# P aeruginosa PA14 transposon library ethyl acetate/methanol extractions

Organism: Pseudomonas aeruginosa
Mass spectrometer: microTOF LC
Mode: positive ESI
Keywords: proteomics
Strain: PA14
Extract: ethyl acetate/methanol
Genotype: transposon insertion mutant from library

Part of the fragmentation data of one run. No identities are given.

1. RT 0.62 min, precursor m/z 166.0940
103.055|1.000
120.084|0.692
95.052|0.216
104.059|0.150
105.050|0.108
77.042|0.095
91.056|0.084
129.043|0.055
93.070|0.048
92.062|0.040
94.072|0.039
79.057|0.032
80.049|0.027
78.043|0.026
118.065|0.023
118.974|0.023
84.964|0.021

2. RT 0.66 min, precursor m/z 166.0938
103.056|1.000
104.060|0.339
77.039|0.269
95.051|0.269
121.089|0.237
120.082|0.230
119.071|0.167
91.059|0.152
105.876|0.125
105.051|0.101
93.073|0.097
94.066|0.078

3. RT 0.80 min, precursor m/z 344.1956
116.072|1.000
201.123|0.393
102.057|0.364
227.106|0.258
72.086|0.195
230.119|0.172
183.112|0.129
228.118|0.129
283.154|0.117
237.840|0.112
159.034|0.106
117.076|0.100
229.104|0.100
101.020|0.097
131.115|0.095
244.163|0.095
279.072|0.092
272.941|0.086

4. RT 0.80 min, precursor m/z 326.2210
213.124|1.000
70.070|0.143
214.124|0.124
86.101|0.108
216.134|0.097
146.033|0.081
172.063|0.076
167.083|0.068
222.011|0.068
264.167|0.068
183.147|0.065
320.145|0.062
195.110|0.057
255.099|0.051
98.060|0.041

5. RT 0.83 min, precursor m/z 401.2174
302.134|1.000
127.088|0.186
155.086|0.186
205.078|0.143
169.133|0.113
235.125|0.091
303.126|0.091
256.128|0.087
170.046|0.080
70.068|0.067
180.123|0.067
284.131|0.063
157.111|0.061
149.091|0.058
156.072|0.058
203.051|0.058
226.095|0.052
282.115|0.052

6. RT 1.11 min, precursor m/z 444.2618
230.118|1.000
215.144|0.746
140.072|0.313
231.121|0.211
213.089|0.155
184.114|0.152
185.106|0.139
244.128|0.128
86.099|0.118
125.099|0.110
185.166|0.104
216.143|0.099
237.054|0.094
326.126|0.091
100.075|0.088
169.120|0.086
212.121|0.086
84.049|0.083

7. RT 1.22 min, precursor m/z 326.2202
213.125|1.000
116.074|0.193
214.131|0.120
70.072|0.117
218.040|0.074
215.155|0.071
317.198|0.071
181.100|0.063
251.730|0.063
313.124|0.063
223.152|0.055

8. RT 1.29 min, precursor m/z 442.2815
230.115|1.000
215.144|0.372
213.086|0.283
112.089|0.104
72.086|0.102
146.064|0.102
245.153|0.099
185.171|0.096
276.088|0.096
70.074|0.094
188.073|0.088
133.063|0.086
184.108|0.086
231.112|0.086
115.085|0.083
244.130|0.083
167.088|0.080
130.055|0.078

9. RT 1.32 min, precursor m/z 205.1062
143.074|1.000
118.067|0.951
144.082|0.856
146.064|0.820
159.090|0.354
117.059|0.302
115.051|0.275
130.064|0.272
142.061|0.229
132.081|0.207
188.072|0.180
145.087|0.171
147.064|0.157
155.059|0.115
91.058|0.102
116.058|0.102
186.091|0.102
170.065|0.095

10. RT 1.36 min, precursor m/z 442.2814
230.114|1.000
244.131|0.377
213.092|0.251
231.123|0.178
146.062|0.163
70.066|0.156
185.163|0.138
245.110|0.131
188.075|0.121
232.121|0.106
116.072|0.088
169.141|0.088
118.065|0.080
72.081|0.078
233.064|0.078
214.086|0.075
147.045|0.068
206.123|0.068

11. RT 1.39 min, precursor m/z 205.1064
146.063|1.000
118.067|0.879
143.073|0.513
142.070|0.394
144.081|0.355
115.057|0.311
170.059|0.300
130.068|0.198
117.067|0.162
159.095|0.162
91.058|0.158
188.069|0.115
189.069|0.111
138.080|0.081
119.075|0.076
116.054|0.068
147.066|0.068
103.055|0.062

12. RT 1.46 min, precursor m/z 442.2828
230.115|1.000
185.167|0.222
213.096|0.181
70.068|0.119
231.119|0.114
173.126|0.112
147.084|0.110
183.147|0.080
86.101|0.076
116.072|0.076
214.077|0.075
304.133|0.073
394.099|0.067
180.072|0.063
189.138|0.062
215.095|0.060
241.095|0.060
309.200|0.060

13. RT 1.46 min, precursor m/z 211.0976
168.069|1.000
196.060|0.561
169.076|0.495
183.096|0.324
142.060|0.187
192.059|0.181
105.044|0.148
150.011|0.143
198.068|0.143
178.059|0.132
163.095|0.126
184.088|0.121
181.082|0.110
182.079|0.110

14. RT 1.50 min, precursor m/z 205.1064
146.061|1.000
118.068|0.837
143.073|0.815
142.066|0.482
115.057|0.448
130.067|0.346
170.060|0.302
144.083|0.299
117.061|0.289
116.062|0.272
132.082|0.246
159.090|0.203
147.064|0.145
188.076|0.137
91.058|0.111
160.078|0.104
92.062|0.079
74.026|0.069

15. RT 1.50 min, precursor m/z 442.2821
230.116|1.000
213.085|0.441
231.118|0.197
244.129|0.156
197.145|0.123
185.167|0.116
173.135|0.103
257.057|0.098
70.067|0.096
86.101|0.096
133.059|0.088
101.059|0.083
326.206|0.081
189.068|0.076
212.105|0.076
130.059|0.071
147.092|0.068
188.075|0.065

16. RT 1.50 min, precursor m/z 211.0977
168.071|1.000
196.062|0.961
169.070|0.403
183.089|0.367
181.074|0.143
98.057|0.140
197.068|0.133
71.951|0.120
184.089|0.107
154.074|0.091
139.018|0.088
167.058|0.084
70.066|0.062

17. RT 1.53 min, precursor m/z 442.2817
230.116|1.000
213.083|0.403
185.165|0.155
70.065|0.133
133.061|0.085
188.070|0.077
173.131|0.074
329.171|0.070
214.162|0.054
212.105|0.052
167.083|0.051
147.051|0.050
214.086|0.050
247.150|0.050
86.100|0.044
71.073|0.041
244.129|0.038
130.044|0.037

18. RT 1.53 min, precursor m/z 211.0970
168.070|1.000
196.068|0.508
183.091|0.347
184.094|0.218
138.132|0.130
169.091|0.130
121.040|0.122
156.010|0.111
111.079|0.099
197.069|0.095
185.101|0.088
105.077|0.076

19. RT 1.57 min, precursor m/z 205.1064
118.069|1.000
146.062|0.882
115.058|0.733
144.082|0.528
130.065|0.464
143.074|0.446
142.069|0.383
159.092|0.307
132.081|0.301
170.058|0.271
188.076|0.195
117.058|0.171
147.063|0.165
116.053|0.110
91.057|0.102
119.066|0.086
148.066|0.072
103.061|0.064

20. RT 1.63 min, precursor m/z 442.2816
230.115|1.000
213.089|0.499
244.131|0.252
185.166|0.172
70.066|0.122
86.099|0.119
231.120|0.081
243.038|0.055
233.075|0.054
214.101|0.051
185.096|0.047
169.137|0.044
227.108|0.043
329.190|0.042
215.095|0.041
71.067|0.040
262.130|0.038
202.116|0.037

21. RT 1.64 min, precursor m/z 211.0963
168.071|1.000
196.066|0.462
183.092|0.365
184.099|0.089
169.078|0.086
182.083|0.078
181.074|0.076
193.077|0.057
166.055|0.049
170.079|0.049
197.065|0.048
191.071|0.040
91.061|0.038
176.091|0.038
159.034|0.037
167.071|0.037
192.068|0.034
107.053|0.029

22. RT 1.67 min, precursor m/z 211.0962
168.071|1.000
196.063|0.702
183.092|0.340
169.074|0.278
184.092|0.264
197.070|0.118
181.078|0.054
179.064|0.040
167.064|0.039
182.087|0.037
80.049|0.036
192.068|0.036
118.055|0.035
119.064|0.035
130.037|0.033
193.086|0.030
170.071|0.028
144.075|0.027

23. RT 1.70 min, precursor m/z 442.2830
230.117|1.000
213.089|0.282
185.167|0.156
244.132|0.152
86.099|0.128
231.119|0.086
70.068|0.079
133.066|0.069
227.103|0.054
173.130|0.047
147.078|0.044
233.071|0.039
214.090|0.033
130.052|0.025
245.120|0.023
212.101|0.022

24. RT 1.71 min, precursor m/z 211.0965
168.071|1.000
183.092|0.494
196.065|0.475
169.072|0.182
197.069|0.126
182.083|0.064
184.101|0.050
193.075|0.042
120.082|0.035
167.063|0.030
127.089|0.027
118.051|0.026
144.068|0.024
115.092|0.024

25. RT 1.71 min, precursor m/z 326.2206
213.125|1.000
116.070|0.356
183.147|0.128
70.066|0.097
135.041|0.087
98.064|0.085
192.086|0.085
86.101|0.077
211.141|0.077
235.076|0.077
146.095|0.074
214.130|0.069
129.072|0.064
165.096|0.064
268.109|0.059
127.053|0.054
159.018|0.049
229.163|0.049

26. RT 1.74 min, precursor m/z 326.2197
213.124|1.000
214.124|0.192
116.067|0.163
70.070|0.158
86.097|0.142
229.153|0.135
183.150|0.075
167.092|0.073
132.080|0.069
185.032|0.065
161.091|0.063
166.063|0.062
101.027|0.056
279.083|0.054
156.075|0.050
271.070|0.050
144.068|0.046
292.105|0.044

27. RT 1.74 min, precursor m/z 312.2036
213.126|1.000
169.135|0.157
116.072|0.154
70.066|0.124
195.084|0.107
84.044|0.102
180.106|0.094
207.058|0.085
144.068|0.080
214.129|0.077
112.117|0.074
228.074|0.069
229.047|0.069
217.138|0.066
124.110|0.063
234.120|0.061
300.156|0.061
203.088|0.058

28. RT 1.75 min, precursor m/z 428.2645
244.130|1.000
147.079|0.473
227.101|0.224
130.053|0.216
148.074|0.171
314.178|0.168
245.135|0.154
157.143|0.134
131.054|0.104
98.058|0.098
155.049|0.095
220.079|0.090
328.225|0.090
401.193|0.090
203.097|0.087
211.113|0.087
230.109|0.087
233.072|0.087

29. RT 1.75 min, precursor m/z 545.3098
215.142|1.000
230.114|0.301
316.188|0.250
119.084|0.245
213.091|0.164
157.103|0.124
159.091|0.110
195.075|0.110
298.183|0.106
216.140|0.099
332.151|0.097
252.101|0.085
203.103|0.083
169.136|0.079
199.108|0.076
84.085|0.072
496.219|0.072
225.097|0.070

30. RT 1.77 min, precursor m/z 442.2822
230.116|1.000
244.132|0.877
147.080|0.272
213.096|0.205
173.131|0.146
185.164|0.121
227.106|0.119
86.100|0.112
169.130|0.107
231.120|0.076
185.093|0.071
201.122|0.059
245.135|0.042
229.152|0.040
70.070|0.039
116.067|0.039
181.100|0.038
197.134|0.032

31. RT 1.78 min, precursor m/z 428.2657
244.130|1.000
147.079|0.497
227.107|0.237
157.139|0.174
245.133|0.142
86.098|0.066
183.153|0.066
198.122|0.062
70.066|0.059
185.132|0.059
217.126|0.059
130.052|0.050
199.113|0.048
314.163|0.046
211.132|0.041
195.084|0.040
158.119|0.039
207.113|0.038

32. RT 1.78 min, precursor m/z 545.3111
215.141|1.000
230.118|0.594
316.185|0.341
212.104|0.232
119.087|0.134
195.080|0.098
74.064|0.077
181.100|0.075
469.704|0.066
120.089|0.065
213.090|0.064
527.276|0.063
225.094|0.061
153.099|0.060
226.093|0.060
254.112|0.059
331.169|0.059
281.114|0.057

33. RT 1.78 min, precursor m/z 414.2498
244.131|1.000
213.124|0.719
147.080|0.287
245.127|0.225
70.068|0.152
227.105|0.119
116.077|0.113
143.121|0.101
86.101|0.097
229.163|0.091
283.144|0.089
158.095|0.087
203.113|0.079
148.083|0.077
164.082|0.077
211.141|0.077
214.125|0.075
71.073|0.069

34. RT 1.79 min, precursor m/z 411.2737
213.126|1.000
147.082|0.247
171.150|0.211
245.114|0.099
244.135|0.097
70.066|0.075
72.084|0.075
119.057|0.071
154.050|0.071
322.064|0.071
199.137|0.067
234.135|0.065
116.072|0.063
183.151|0.063
211.150|0.063
325.148|0.063
153.055|0.057
230.109|0.051

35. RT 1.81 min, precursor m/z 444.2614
244.130|1.000
173.129|0.348
169.134|0.340
147.078|0.281
230.116|0.278
245.132|0.246
197.130|0.160
227.108|0.132
130.052|0.126
174.134|0.105
133.064|0.103
86.100|0.098
185.171|0.071
231.112|0.064
148.081|0.062
247.052|0.062
170.129|0.060
185.089|0.059

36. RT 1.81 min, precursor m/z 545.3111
215.141|1.000
230.116|0.647
316.189|0.307
331.166|0.121
119.084|0.097
195.078|0.095
202.118|0.089
231.117|0.080
196.081|0.076
216.142|0.071
298.178|0.070
153.103|0.063
252.105|0.061
199.109|0.054
287.132|0.051
213.095|0.050
169.135|0.049
269.131|0.046

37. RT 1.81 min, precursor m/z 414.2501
244.130|1.000
213.126|0.410
147.075|0.328
214.127|0.179
143.120|0.150
86.096|0.122
245.134|0.107
227.099|0.091
130.053|0.086
226.118|0.056
148.081|0.049
197.128|0.048
134.102|0.046
70.018|0.045
239.100|0.045
293.097|0.044
124.039|0.043
272.173|0.041

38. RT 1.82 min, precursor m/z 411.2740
213.125|1.000
244.131|0.546
147.078|0.214
214.127|0.211
143.122|0.160
116.071|0.149
171.158|0.087
70.070|0.080
227.104|0.080
244.044|0.078
211.145|0.075
156.082|0.062
83.059|0.059
158.047|0.057
167.092|0.057
197.134|0.057
320.122|0.057
215.136|0.056

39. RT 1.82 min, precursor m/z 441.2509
169.137|1.000
230.117|0.505
197.130|0.344
227.109|0.333
244.133|0.333
147.085|0.316
213.123|0.217
173.130|0.198
326.196|0.184
116.074|0.159
203.106|0.151
245.121|0.135
212.101|0.124
171.145|0.102
72.081|0.096
229.144|0.096
214.125|0.093
86.101|0.091

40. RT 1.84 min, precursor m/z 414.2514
244.132|1.000
147.078|0.328
213.126|0.270
130.053|0.220
227.106|0.146
245.134|0.102
70.070|0.097
143.121|0.095
86.101|0.061
171.148|0.054
199.113|0.039
116.074|0.037
214.129|0.034
226.125|0.033
148.078|0.026
168.082|0.022

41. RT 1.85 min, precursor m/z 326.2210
213.125|1.000
116.075|0.208
229.153|0.135
215.136|0.127
146.028|0.117
183.155|0.100
70.066|0.092
230.167|0.083
214.117|0.081
98.064|0.079
172.047|0.077
292.095|0.075
185.168|0.073
252.267|0.071
86.098|0.069
312.167|0.069
72.081|0.067
238.095|0.067

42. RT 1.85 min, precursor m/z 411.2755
213.126|1.000
244.131|0.956
171.150|0.154
147.080|0.144
130.053|0.137
143.125|0.115
116.074|0.109
70.068|0.097
227.107|0.068
214.131|0.045
198.132|0.038
217.082|0.038
137.071|0.037
155.081|0.037
299.196|0.035
284.132|0.032
167.075|0.030
300.185|0.029

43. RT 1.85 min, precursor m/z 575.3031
217.135|1.000
428.218|0.644
245.133|0.594
331.164|0.394
226.120|0.267
198.132|0.179
216.097|0.175
244.131|0.175
332.172|0.168
246.137|0.154
429.222|0.147
215.134|0.133
218.144|0.130
234.116|0.128
120.086|0.107
188.123|0.091
314.149|0.091
333.134|0.086

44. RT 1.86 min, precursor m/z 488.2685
244.133|1.000
341.185|0.766
229.156|0.652
147.082|0.542
245.130|0.451
217.139|0.397
120.084|0.239
181.098|0.222
373.183|0.166
342.182|0.154
211.113|0.142
230.123|0.121
227.103|0.116
324.143|0.116
310.121|0.113
201.129|0.111
246.137|0.109
136.036|0.099

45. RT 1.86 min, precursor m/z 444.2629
244.132|1.000
230.116|0.484
147.077|0.423
227.105|0.408
231.101|0.393
173.126|0.317
213.123|0.207
169.137|0.171
70.065|0.164
116.077|0.131
211.148|0.131
86.101|0.126
303.167|0.101
433.492|0.101
185.162|0.098
72.087|0.091
214.095|0.091
185.090|0.088

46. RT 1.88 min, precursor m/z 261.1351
107.051|1.000
136.076|0.714
155.081|0.583
154.077|0.491
98.064|0.322
119.050|0.253
147.051|0.175
91.057|0.144
137.078|0.096
95.051|0.086
72.087|0.081
108.051|0.081
70.066|0.078
153.062|0.078
188.109|0.078
164.074|0.068
187.102|0.068
103.062|0.063

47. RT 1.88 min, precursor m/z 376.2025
233.131|1.000
312.194|0.692
153.103|0.437
70.068|0.353
136.075|0.343
155.080|0.322
313.200|0.259
229.159|0.255
183.070|0.224
215.133|0.224
86.096|0.210
236.153|0.185
116.072|0.182
113.118|0.150
282.165|0.150
182.010|0.133
164.068|0.129
220.152|0.126

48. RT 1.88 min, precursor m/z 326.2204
213.124|1.000
183.148|0.423
214.127|0.296
86.097|0.228
229.155|0.216
211.142|0.213
87.104|0.189
146.033|0.157
262.079|0.145
285.100|0.109
235.116|0.104
95.089|0.098
116.075|0.095
192.104|0.089
215.147|0.089
223.115|0.086
175.120|0.083
98.064|0.077

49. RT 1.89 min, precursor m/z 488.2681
229.156|1.000
244.132|0.865
341.185|0.363
217.134|0.319
245.130|0.268
147.083|0.228
120.083|0.177
182.046|0.168
70.067|0.138
183.156|0.114
181.093|0.096
215.141|0.092
129.068|0.088
339.201|0.086
171.077|0.070
102.055|0.068
404.686|0.067
230.153|0.065

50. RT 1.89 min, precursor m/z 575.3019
217.134|1.000
428.218|0.976
331.162|0.897
245.129|0.680
226.119|0.336
120.082|0.309
218.140|0.303
429.214|0.266
244.135|0.184
575.297|0.179
332.166|0.138
234.116|0.133
235.106|0.114
246.126|0.114
189.095|0.111
98.061|0.108
227.115|0.103
126.053|0.098

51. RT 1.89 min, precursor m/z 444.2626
244.130|1.000
231.100|0.439
147.079|0.385
173.130|0.227
230.115|0.203
130.054|0.172
215.142|0.132
227.099|0.127
197.135|0.111
185.165|0.097
245.127|0.092
226.120|0.083
137.078|0.073
232.109|0.072
84.044|0.056
86.099|0.056
102.068|0.056
133.064|0.056

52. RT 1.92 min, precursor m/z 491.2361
229.156|1.000
244.132|0.789
182.047|0.641
217.133|0.324
341.182|0.257
171.079|0.227
120.084|0.226
245.132|0.200
199.074|0.138
230.154|0.128
176.040|0.126
247.133|0.121
153.067|0.117
126.056|0.088
227.091|0.084
246.047|0.082
213.120|0.078
183.152|0.075

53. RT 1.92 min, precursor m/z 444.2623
244.131|1.000
147.080|0.297
245.119|0.191
227.103|0.177
130.053|0.118
86.095|0.112
231.098|0.108
212.151|0.102
173.128|0.098
199.182|0.092
169.135|0.086
229.153|0.081
215.142|0.075
200.144|0.068
70.066|0.067
153.079|0.061
213.084|0.059
326.402|0.056

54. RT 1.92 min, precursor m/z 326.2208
213.123|1.000
172.046|0.215
183.152|0.176
98.064|0.156
116.072|0.137
185.168|0.127
86.097|0.109
146.033|0.090
72.081|0.082
190.033|0.078
209.123|0.078
214.126|0.076
197.131|0.072
236.094|0.072
227.112|0.070
141.107|0.068
225.118|0.068
292.192|0.068

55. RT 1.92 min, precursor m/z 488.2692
244.133|1.000
229.154|0.730
217.133|0.408
147.074|0.276
341.182|0.271
182.046|0.245
245.132|0.229
247.130|0.201
171.083|0.153
240.093|0.135
195.109|0.132
183.150|0.127
203.105|0.101
116.072|0.094
129.065|0.087
197.128|0.081
230.154|0.074
284.121|0.071

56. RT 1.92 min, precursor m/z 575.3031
428.217|1.000
245.131|0.948
331.158|0.646
217.132|0.382
226.120|0.289
187.109|0.273
120.084|0.234
244.132|0.180
429.218|0.175
332.167|0.166
215.139|0.150
126.063|0.130
198.127|0.125
341.179|0.114
218.131|0.111
430.207|0.109
216.103|0.107
189.121|0.102

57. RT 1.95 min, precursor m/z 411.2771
213.125|1.000
116.072|0.145
171.150|0.103
214.127|0.085
70.068|0.062
199.147|0.028

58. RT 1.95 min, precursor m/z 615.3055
247.114|1.000
369.178|0.200
240.134|0.167
351.165|0.118
222.123|0.106
248.117|0.106
209.093|0.093
129.105|0.062
358.145|0.053
249.111|0.049
466.231|0.049
181.097|0.046
286.143|0.041
195.111|0.041
150.059|0.038
370.180|0.038
258.109|0.036
241.134|0.034

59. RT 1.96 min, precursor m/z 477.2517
229.156|1.000
151.066|0.433
150.058|0.341
214.054|0.312
157.098|0.257
249.093|0.226
378.134|0.224
168.069|0.205
188.033|0.169
217.116|0.119
413.241|0.119
111.059|0.117
267.145|0.090
377.140|0.088
158.095|0.086
255.099|0.086
250.094|0.079
287.147|0.079

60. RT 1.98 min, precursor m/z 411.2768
213.125|1.000
70.067|0.154
214.128|0.130
171.149|0.094
116.075|0.089
199.146|0.083
215.135|0.040
72.082|0.037
117.076|0.037
112.089|0.027
110.074|0.026
152.087|0.026
197.127|0.026
217.074|0.025
381.224|0.025
86.101|0.023
186.126|0.023
266.139|0.022
